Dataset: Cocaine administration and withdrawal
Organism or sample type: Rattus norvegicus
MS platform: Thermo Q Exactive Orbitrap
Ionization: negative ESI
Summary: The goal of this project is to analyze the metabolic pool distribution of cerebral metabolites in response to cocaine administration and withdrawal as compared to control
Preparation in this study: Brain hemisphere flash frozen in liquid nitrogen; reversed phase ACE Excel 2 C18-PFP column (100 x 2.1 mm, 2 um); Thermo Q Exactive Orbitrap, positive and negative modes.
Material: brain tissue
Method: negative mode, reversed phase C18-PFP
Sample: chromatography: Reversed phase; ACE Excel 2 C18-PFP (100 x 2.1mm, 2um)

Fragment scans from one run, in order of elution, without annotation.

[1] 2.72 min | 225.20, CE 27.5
81.06 12
82.93 100
125.18 6
143.08 28
181.11 7
206.39 5
207.08 46
208.17 8

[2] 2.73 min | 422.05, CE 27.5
334.24 6
378.16 34
405.01 100

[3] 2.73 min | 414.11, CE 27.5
338.10 37
355.03 100
396.09 6

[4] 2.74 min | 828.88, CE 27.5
293.98 4
338.01 33
355.09 11
414.08 100

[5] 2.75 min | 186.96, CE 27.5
79.84 27
80.95 25
106.92 44
107.98 2
186.92 100

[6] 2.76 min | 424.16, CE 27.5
379.13 7
406.05 19
407.05 100

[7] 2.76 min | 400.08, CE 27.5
190.08 21
191.96 100
207.05 45
356.10 4
383.11 94

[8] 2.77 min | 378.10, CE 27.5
334.09 100
335.22 6
361.09 76
362.17 5

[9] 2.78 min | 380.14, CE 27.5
335.13 10
362.24 10
363.09 100
364.19 7

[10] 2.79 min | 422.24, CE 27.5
378.06 18
405.04 100
406.15 16

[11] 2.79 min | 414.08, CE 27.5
338.06 36
355.14 100
396.14 6
397.00 4

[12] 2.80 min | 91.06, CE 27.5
58.94 6
70.98 9
88.94 2
90.87 100

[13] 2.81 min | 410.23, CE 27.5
127.94 25
187.18 5
219.12 10
263.17 34
281.14 87
282.16 10
348.20 5
366.15 9
367.11 6
392.22 100
393.23 16

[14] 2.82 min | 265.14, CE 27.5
152.10 5
160.10 21
161.11 5
172.06 13
173.04 9
177.99 10
179.08 9
189.13 5
191.06 13
193.00 100
194.03 28
206.01 15
222.93 73
224.13 6
231.09 11
237.01 50
238.14 9
250.05 18

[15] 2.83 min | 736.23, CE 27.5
424.27 10
514.29 100
717.35 7
718.31 5

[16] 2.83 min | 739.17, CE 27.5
359.22 7
515.39 4
516.38 5
637.47 4
646.07 12
665.63 8
666.42 5
699.15 30
699.90 6
708.17 100
709.02 20
710.37 11
711.43 5
717.03 20
720.86 65
721.66 55
730.05 53
730.84 4

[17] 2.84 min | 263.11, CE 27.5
97.97 100
99.84 4
114.94 12
116.00 79
117.01 7
141.93 21
177.93 7
179.08 10
188.00 13
193.12 5
207.13 4
219.01 11
220.22 10
245.04 8

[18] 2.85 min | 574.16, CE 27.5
352.15 100

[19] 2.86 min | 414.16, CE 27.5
338.07 31
355.01 100
356.15 6
396.17 6
397.20 6

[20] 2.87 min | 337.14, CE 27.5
96.90 12
256.22 6
257.21 100
258.27 13
294.17 14
319.10 4

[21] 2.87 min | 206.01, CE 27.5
161.22 11
161.98 100

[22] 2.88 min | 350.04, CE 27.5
306.05 100

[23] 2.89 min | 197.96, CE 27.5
181.06 100

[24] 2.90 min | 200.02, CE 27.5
182.01 28
182.94 100

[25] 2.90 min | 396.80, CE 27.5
198.10 100

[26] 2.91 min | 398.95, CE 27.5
197.99 100
198.99 60
199.95 31

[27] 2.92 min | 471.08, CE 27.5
398.25 7
410.22 6
436.11 8
453.34 65
454.14 100

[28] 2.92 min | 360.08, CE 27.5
198.03 24
270.05 100
300.01 5
311.97 54

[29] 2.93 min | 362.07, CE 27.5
198.01 6
199.05 8
200.02 27
270.08 19
271.09 68
272.04 100
302.08 7
312.24 5
313.20 45
314.05 56
344.03 5

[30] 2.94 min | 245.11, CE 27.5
201.21 100
